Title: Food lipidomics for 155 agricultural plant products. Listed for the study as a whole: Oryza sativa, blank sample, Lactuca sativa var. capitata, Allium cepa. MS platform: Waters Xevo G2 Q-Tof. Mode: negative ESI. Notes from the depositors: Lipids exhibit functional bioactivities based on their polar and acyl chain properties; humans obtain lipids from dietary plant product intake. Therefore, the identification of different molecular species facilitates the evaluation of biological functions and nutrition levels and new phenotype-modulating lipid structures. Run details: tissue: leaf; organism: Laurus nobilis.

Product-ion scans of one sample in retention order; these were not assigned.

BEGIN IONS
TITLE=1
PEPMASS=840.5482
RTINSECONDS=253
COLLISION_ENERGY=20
168.038 14
363.228 59
766.556 12
779.561 100
END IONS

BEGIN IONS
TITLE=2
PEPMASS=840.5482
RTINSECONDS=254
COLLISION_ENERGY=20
255.230 100
277.212 36
281.250 51
774.441 31
780.589 31
END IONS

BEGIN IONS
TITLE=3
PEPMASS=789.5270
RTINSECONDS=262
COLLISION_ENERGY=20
140.996 8
179.887 9
230.854 8
255.231 32
255.251 8
277.223 65
282.290 8
293.253 8
295.267 16
383.330 8
449.133 10
550.087 8
740.526 9
742.568 29
754.397 8
789.537 100
END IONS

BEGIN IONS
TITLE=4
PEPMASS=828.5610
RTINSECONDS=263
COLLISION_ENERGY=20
224.067 6
277.215 34
278.231 8
279.197 10
279.233 48
279.315 100
280.238 17
281.249 80
282.253 74
283.249 6
431.246 14
566.049 7
765.661 11
768.543 86
769.562 40
770.551 8
772.897 6
784.753 7
789.599 5
END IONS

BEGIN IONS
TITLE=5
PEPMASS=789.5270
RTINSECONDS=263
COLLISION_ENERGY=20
119.033 10
165.900 17
278.213 27
279.236 15
327.319 18
352.323 20
382.320 40
413.187 25
606.554 31
742.535 20
787.631 9
789.538 100
END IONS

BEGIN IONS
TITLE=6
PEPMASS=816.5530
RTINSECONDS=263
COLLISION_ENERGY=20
224.854 6
255.229 12
256.226 7
256.251 6
268.239 7
277.213 11
279.235 37
281.247 7
389.274 31
500.104 6
715.515 9
742.503 6
743.550 8
753.155 6
756.534 11
758.556 12
764.521 16
768.547 6
769.548 100
769.622 6
769.687 6
769.776 5
770.680 7
779.513 6
782.276 25
END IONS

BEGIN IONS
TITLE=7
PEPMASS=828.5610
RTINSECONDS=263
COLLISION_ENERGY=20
220.991 3
236.872 10
242.082 4
278.230 4
279.229 30
279.253 4
280.239 15
281.256 22
282.245 26
283.259 22
284.268 3
423.126 4
502.312 5
504.300 5
506.320 3
698.480 24
767.298 4
768.552 100
769.572 29
770.567 13
828.573 4
END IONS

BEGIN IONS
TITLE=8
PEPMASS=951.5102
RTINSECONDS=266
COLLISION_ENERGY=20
497.178 2
526.917 2
539.163 1
540.165 21
541.165 6
542.166 4
543.196 1
551.176 2
551.214 1
553.175 4
554.183 14
554.252 1
555.187 45
556.188 17
557.189 9
569.202 1
570.193 1
595.168 1
596.187 1
626.211 7
627.210 8
628.209 6
629.227 2
905.507 8
906.501 6
907.510 5
908.520 1
951.513 100
END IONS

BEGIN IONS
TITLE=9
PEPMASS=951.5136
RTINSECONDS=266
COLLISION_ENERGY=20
497.179 2
523.170 1
540.167 21
541.168 9
542.168 3
550.189 1
551.192 2
552.201 1
553.185 4
554.182 16
555.189 49
556.191 23
557.190 8
568.190 2
569.202 1
570.212 1
596.180 3
611.217 1
626.202 9
627.208 11
628.213 5
629.216 2
905.509 11
906.515 6
907.512 5
908.523 2
909.539 1
951.514 100
END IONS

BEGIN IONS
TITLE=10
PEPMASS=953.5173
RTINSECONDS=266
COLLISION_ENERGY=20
481.152 2
496.174 2
497.175 2
540.167 19
541.169 17
542.164 8
543.180 2
551.188 2
552.196 2
553.172 4
554.181 14
555.187 50
556.189 42
557.191 23
558.188 5
626.194 10
626.358 2
627.207 14
628.208 13
629.214 7
630.214 2
905.513 4
906.513 15
907.508 10
908.508 7
909.531 2
951.513 51
953.517 100
END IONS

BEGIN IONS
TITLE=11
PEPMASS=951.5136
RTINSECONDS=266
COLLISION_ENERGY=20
481.163 1
482.153 1
497.181 2
498.190 1
539.162 1
540.163 20
541.166 9
542.170 3
550.187 2
551.195 2
552.195 2
553.173 3
554.181 14
555.189 41
556.190 20
557.193 8
568.192 1
569.197 1
596.192 2
626.202 8
627.208 8
628.214 5
629.208 1
905.507 11
906.507 9
907.517 6
908.510 1
951.514 100
END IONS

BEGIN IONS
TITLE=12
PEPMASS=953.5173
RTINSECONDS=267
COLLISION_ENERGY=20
481.155 2
497.187 2
540.166 18
541.165 20
542.164 11
543.161 2
551.187 2
552.195 3
553.178 5
554.182 15
555.186 42
556.192 37
557.191 19
558.196 4
568.202 1
569.211 2
626.199 6
627.204 12
628.212 14
629.212 7
630.216 2
905.505 5
906.514 13
907.518 9
908.520 4
909.539 2
951.512 57
953.518 100
END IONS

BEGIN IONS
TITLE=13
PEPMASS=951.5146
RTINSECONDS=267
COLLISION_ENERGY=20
482.165 1
496.178 2
497.188 2
540.166 20
541.168 9
542.170 4
550.190 1
551.194 3
552.197 2
553.176 4
554.181 14
555.189 47
556.191 20
557.192 7
567.190 1
568.196 2
594.187 1
595.185 1
609.200 1
626.201 11
627.210 10
628.215 7
629.218 2
905.505 11
906.515 7
907.515 5
908.529 2
951.514 100
END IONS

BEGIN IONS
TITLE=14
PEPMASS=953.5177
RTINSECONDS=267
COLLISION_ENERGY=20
481.147 2
482.148 2
496.176 2
497.177 2
540.166 19
541.169 17
542.167 9
543.175 3
551.205 2
552.197 3
553.174 6
554.182 17
555.190 43
556.192 41
557.190 20
558.195 4
596.194 2
626.203 9
627.213 11
628.210 10
629.215 6
630.220 2
905.505 6
906.515 13
907.515 9
908.522 5
951.514 52
953.518 100
END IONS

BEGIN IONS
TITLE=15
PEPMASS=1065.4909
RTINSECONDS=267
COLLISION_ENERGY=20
100.933 50
156.965 9
156.984 9
158.974 100
159.031 8
159.978 11
160.973 6
555.196 14
561.913 5
569.209 3
618.137 3
637.133 4
661.122 8
663.148 4
676.127 5
679.143 5
693.115 4
710.125 25
711.138 32
712.128 18
713.139 8
976.445 4
977.778 3
989.439 12
1007.450 9
1008.430 20
1009.420 12
1065.492 29
END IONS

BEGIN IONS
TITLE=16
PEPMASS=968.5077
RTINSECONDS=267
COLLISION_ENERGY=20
308.263 4
483.165 3
497.191 2
524.196 2
540.126 2
540.171 4
541.176 3
542.168 5
555.173 3
555.230 2
556.150 2
556.195 9
557.185 6
558.201 6
560.174 2
569.229 3
571.180 3
613.190 2
627.212 3
628.217 4
725.888 3
773.220 2
838.036 2
907.522 5
908.503 2
938.477 4
966.543 13
968.513 100
END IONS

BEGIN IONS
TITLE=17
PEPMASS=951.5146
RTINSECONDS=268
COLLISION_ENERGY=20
481.148 1
482.148 1
496.175 1
497.187 2
498.192 1
540.165 17
541.169 9
542.166 3
550.196 1
551.195 2
552.194 1
553.174 4
554.182 13
555.188 38
556.190 19
557.191 6
569.210 1
594.187 1
596.188 1
626.202 9
627.208 10
628.212 4
629.222 2
905.512 10
906.510 8
907.517 5
908.530 1
951.514 100
END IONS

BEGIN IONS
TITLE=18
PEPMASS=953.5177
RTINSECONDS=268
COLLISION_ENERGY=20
497.179 2
498.192 3
540.167 19
541.170 19
542.168 9
543.171 2
551.191 4
552.196 2
553.183 5
554.181 15
555.188 45
556.192 43
557.192 22
558.192 6
569.187 2
596.182 3
626.204 8
627.210 13
628.210 12
629.213 5
630.220 2
905.507 6
906.513 14
907.516 9
908.525 5
909.508 2
951.515 55
953.516 100
END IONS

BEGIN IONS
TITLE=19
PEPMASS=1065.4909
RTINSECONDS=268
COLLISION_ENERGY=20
100.933 20
156.958 3
158.899 4
158.977 100
159.980 12
160.039 7
160.982 3
553.186 4
554.196 4
556.176 5
558.559 4
619.113 5
634.123 9
667.143 3
680.129 8
693.144 3
710.104 7
710.173 3
711.136 31
712.074 3
712.144 13
712.172 5
713.158 8
990.433 4
1007.451 27
1008.445 14
1009.464 6
1065.493 44
END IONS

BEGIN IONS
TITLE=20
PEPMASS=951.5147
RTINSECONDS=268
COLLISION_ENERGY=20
482.162 1
496.171 1
497.181 3
498.189 1
540.165 19
541.169 9
542.167 4
550.185 1
551.192 2
552.197 2
553.176 4
554.185 14
555.189 42
556.190 18
557.189 7
568.201 1
569.202 1
595.184 1
597.195 1
626.202 10
627.209 10
628.207 7
629.217 2
905.509 11
906.509 8
907.518 6
908.525 2
951.512 100
END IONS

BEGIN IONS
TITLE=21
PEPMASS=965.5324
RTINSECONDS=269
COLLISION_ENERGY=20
482.164 3
497.186 3
498.189 3
524.172 2
540.166 30
541.173 4
541.552 7
551.196 2
553.178 9
553.222 2
554.185 26
555.188 51
555.590 5
556.194 17
557.198 3
568.166 3
626.200 12
627.210 11
627.264 4
628.226 2
630.206 2
832.452 2
905.497 13
906.508 10
907.533 5
948.144 2
950.090 3
965.527 100
END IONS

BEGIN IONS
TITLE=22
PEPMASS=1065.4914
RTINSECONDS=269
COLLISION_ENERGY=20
100.933 26
156.989 3
158.975 100
159.978 11
553.192 3
554.170 2
555.209 5
611.223 2
626.215 4
636.090 5
637.115 2
649.167 3
661.096 13
662.105 6
663.089 25
710.132 8
711.141 36
712.145 14
957.385 2
990.445 3
1007.471 15
1008.428 18
1009.432 7
1065.488 32
END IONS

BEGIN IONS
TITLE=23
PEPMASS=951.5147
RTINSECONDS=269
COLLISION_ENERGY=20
482.151 1
495.166 1
497.180 2
540.166 16
541.167 8
542.170 3
550.185 1
551.191 2
552.194 1
553.174 4
554.181 14
555.188 37
556.191 19
557.190 7
568.198 1
569.199 1
594.181 1
596.184 1
597.199 1
626.203 7
627.208 9
628.211 5
629.214 2
905.508 9
906.508 8
907.514 6
908.525 1
951.512 100
END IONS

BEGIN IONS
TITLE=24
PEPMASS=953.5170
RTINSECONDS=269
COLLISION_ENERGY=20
481.145 2
482.157 2
498.185 2
540.162 20
541.168 18
542.167 12
543.168 3
551.190 5
552.197 4
553.171 5
554.181 18
555.187 49
556.191 42
557.190 26
558.187 7
597.192 2
626.201 7
627.206 13
628.210 10
629.219 4
630.213 2
905.507 8
906.510 16
907.512 10
908.524 6
909.523 2
951.514 58
953.517 100
END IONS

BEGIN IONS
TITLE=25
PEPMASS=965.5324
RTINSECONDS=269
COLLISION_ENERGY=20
482.153 2
495.159 2
496.210 1
497.186 2
498.189 4
499.185 2
509.187 2
523.152 1
540.168 12
541.185 6
542.147 1
550.199 2
551.189 2
554.155 3
554.188 6
555.186 23
556.191 18
557.187 7
611.229 2
614.183 1
626.198 5
627.202 4
893.521 1
905.528 5
906.504 2
907.513 3
950.464 1
965.526 100
END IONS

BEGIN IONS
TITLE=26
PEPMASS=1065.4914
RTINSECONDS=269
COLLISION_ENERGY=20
100.926 10
100.933 29
156.987 20
158.975 100
159.974 7
540.158 4
553.158 10
555.189 5
595.209 4
661.121 6
662.099 8
679.102 4
679.149 5
680.123 8
693.172 5
710.140 20
711.139 24
712.026 5
712.139 35
713.273 18
905.506 5
970.496 5
990.359 4
990.468 4
1007.439 36
1008.450 10
1009.446 5
1065.503 34
END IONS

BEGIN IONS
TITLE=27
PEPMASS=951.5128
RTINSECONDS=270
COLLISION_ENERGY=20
482.164 2
497.188 2
498.188 1
523.169 1
540.167 19
541.168 10
542.171 4
550.185 1
551.195 2
553.177 5
554.180 16
555.190 41
556.192 20
557.191 6
568.197 1
569.207 1
595.181 1
596.184 1
626.204 9
627.210 10
628.215 5
629.212 2
905.508 11
906.508 7
907.511 5
908.517 1
951.514 100
END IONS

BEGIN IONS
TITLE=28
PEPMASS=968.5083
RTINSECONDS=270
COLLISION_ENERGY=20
203.861 11
309.274 16
415.154 9
497.168 46
497.221 22
541.181 40
543.145 9
543.202 20
553.193 25
554.184 47
555.188 77
556.167 88
556.206 42
557.195 100
571.182 23
584.344 9
612.170 16
627.200 48
629.191 26
630.191 54
743.673 17
893.556 9
907.501 24
908.537 13
909.547 11
938.495 11
950.337 19
966.572 69
END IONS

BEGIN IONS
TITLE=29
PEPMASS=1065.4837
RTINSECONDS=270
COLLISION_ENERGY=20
100.931 13
115.921 3
157.011 2
158.976 100
159.975 13
159.989 2
160.971 6
495.174 5
555.183 8
556.188 3
595.159 2
626.213 2
661.108 8
679.110 3
680.130 3
710.123 35
711.116 16
711.145 33
712.149 26
713.140 9
905.230 3
989.439 3
1007.444 9
1007.538 4
1008.461 8
1009.430 4
1009.483 5
END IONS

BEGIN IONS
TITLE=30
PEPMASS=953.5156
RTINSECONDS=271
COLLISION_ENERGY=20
481.160 2
496.181 2
497.179 2
540.168 17
541.169 17
542.169 12
543.170 2
551.192 2
552.191 2
553.178 5
554.183 15
555.187 40
556.191 39
557.193 18
557.302 2
558.190 6
596.187 2
597.201 2
626.203 6
627.209 10
628.215 8
629.214 5
905.516 6
906.512 13
907.502 8
908.525 4
951.515 51
953.517 100
END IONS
